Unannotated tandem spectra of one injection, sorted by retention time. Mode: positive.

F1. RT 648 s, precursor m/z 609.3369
over 50% at m/z 609.3360.
20 to 50% at m/z 117.0921; 607.3217.
5 to 20% at m/z 87.0464; 99.0820; 108.0871; 115.0769; 157.1220; 175.1336; 233.1755; 389.2504; 447.2955; 505.3383.
up to 5% at m/z 59.0537; 79.0680; 81.0326; 101.0982; 115.9648; 117.9608; 118.0946; 137.1091; 166.1264; 176.1384; 215.1622; 291.2173; 331.2097; 503.3164; 563.3768.

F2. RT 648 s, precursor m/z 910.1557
over 50% at m/z 117.0925; 175.1328.
20 to 50% at m/z 99.0815; 108.0871; 115.0766; 137.1073; 157.1226; 233.1754.
5 to 20% at m/z 87.0464; 115.9630; 118.0938; 159.1385; 166.1285; 173.1174; 176.1384; 195.1495; 231.1569; 291.2172; 367.2703; 425.3094.
up to 5% at m/z 97.0640; 101.1007; 116.0783; 117.9629; 177.1359; 215.1578; 309.2269; 310.2251.

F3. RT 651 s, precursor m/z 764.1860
over 50% at m/z 764.1844.
5 to 20% at m/z 115.9647; 745.1659.
up to 5% at m/z 117.0898; 117.9606; 506.3202; 525.8487; 745.8383.

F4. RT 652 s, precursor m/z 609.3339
over 50% at m/z 609.3339.
20 to 50% at m/z 117.0933; 607.3189.
5 to 20% at m/z 87.0464; 99.0820; 108.0855; 115.0764; 117.9605; 137.1095; 157.1209; 175.1346; 233.1740; 447.2883.
up to 5% at m/z 59.0539; 79.0664; 100.0866; 115.9653; 173.1153; 234.1826; 285.0098; 309.2253; 313.1976; 355.0676; 389.2479; 505.3398; 558.0104; 563.3821.

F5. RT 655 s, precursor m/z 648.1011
over 50% at m/z 648.1024.
5 to 20% at m/z 337.1052.
up to 5% at m/z 115.0739; 115.9651; 117.0942; 117.9595; 155.0790; 174.0722; 203.0915; 209.0293; 247.0503; 249.0584; 305.0923; 307.1094; 338.1097; 365.1402; 380.2394; 387.2343; 389.2492; 409.2737; 445.2748; 447.2924; 467.3157; 481.2294; 503.3110; 505.3326; 563.3680; 621.4210.

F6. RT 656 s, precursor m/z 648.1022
over 50% at m/z 648.1017.
5 to 20% at m/z 337.1042.
up to 5% at m/z 117.0922; 117.9613; 174.0728; 203.0939; 233.1109; 247.0502; 249.0619; 338.1069; 351.2269; 363.1445; 371.2395; 387.2379; 389.2457; 438.2896; 438.7932; 445.2748; 447.2953; 467.3048; 467.8090; 496.3263; 503.3241; 505.3316; 525.3353; 561.3637; 563.3748; 597.3075.

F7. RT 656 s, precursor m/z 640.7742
over 50% at m/z 380.2446; 389.2469; 409.2649; 438.2863; 638.0845; 638.4216; 638.7521.
20 to 50% at m/z 115.0768; 117.0935; 175.1345; 186.1230; 342.2216; 350.2183; 351.2230; 387.2309; 408.2589; 409.7664; 437.2758; 438.7863; 445.2794; 447.2932; 467.3055; 496.3297; 505.3307; 563.3751; 639.1025.
5 to 20% at m/z 379.2386; 525.3453.

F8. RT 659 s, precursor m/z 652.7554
over 50% at m/z 337.1042.
20 to 50% at m/z 338.1074; 649.1056; 649.4368; 649.7728.
5 to 20% at m/z 117.9622; 174.0715; 247.0460; 249.0614; 251.0589; 307.1022; 389.2501; 423.1836; 447.2907; 481.2256; 505.3346; 563.3715; 564.3821; 621.4127; 622.4199; 648.7670; 652.7623.
up to 5% at m/z 191.0207; 203.0940; 289.0900; 365.1490; 367.1465; 597.3072.

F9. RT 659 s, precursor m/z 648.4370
over 50% at m/z 648.4366.
up to 5% at m/z 117.0922; 174.0738; 175.0733; 191.0213; 203.0944; 204.0928; 247.0465; 249.0612; 337.1052; 389.2494; 438.2848; 447.2897; 467.3052; 505.3313; 563.3739; 621.4163; 622.4166.

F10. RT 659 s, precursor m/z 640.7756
over 50% at m/z 117.0924; 351.2238; 380.2443; 389.2513; 409.2638; 438.2874; 447.2904; 467.3064; 496.3260; 638.0874; 638.4211.
20 to 50% at m/z 175.1336; 186.1240; 313.1988; 331.2110; 342.2175; 371.2436; 380.7462; 408.2607; 409.7651; 438.7866; 467.8076; 496.8297; 505.3337; 525.3503; 554.3695; 563.3730; 638.7513.

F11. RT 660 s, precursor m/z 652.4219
over 50% at m/z 648.7700; 649.1057; 649.4380.
20 to 50% at m/z 337.1035.
5 to 20% at m/z 249.0643; 307.1052; 338.1072; 365.1416; 447.2883; 505.3328; 563.3745; 621.4146; 648.4340; 649.7764; 650.1135.
up to 5% at m/z 191.0216; 203.0936; 247.0485; 251.0579; 305.0973; 309.0967; 389.2517; 423.1875; 481.2281; 539.2675; 564.3825; 597.3083; 648.1019.

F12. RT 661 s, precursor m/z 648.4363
over 50% at m/z 648.4364.
up to 5% at m/z 117.0917; 174.0727; 232.1133; 249.0624; 337.1039; 389.2489; 409.2668; 438.2898; 447.2908; 467.3089; 505.3330; 563.3699; 621.4138.

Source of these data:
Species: Homo sapiens
MS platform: maXis
Study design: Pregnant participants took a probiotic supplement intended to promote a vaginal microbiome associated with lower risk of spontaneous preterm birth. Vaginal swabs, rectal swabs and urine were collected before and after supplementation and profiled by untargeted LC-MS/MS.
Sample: method: C18 RP-UHPLC, positive, Bruker maXis Impact; treatment: before probiotic supplement; material: rectal swab; clinical group: pregnant
Data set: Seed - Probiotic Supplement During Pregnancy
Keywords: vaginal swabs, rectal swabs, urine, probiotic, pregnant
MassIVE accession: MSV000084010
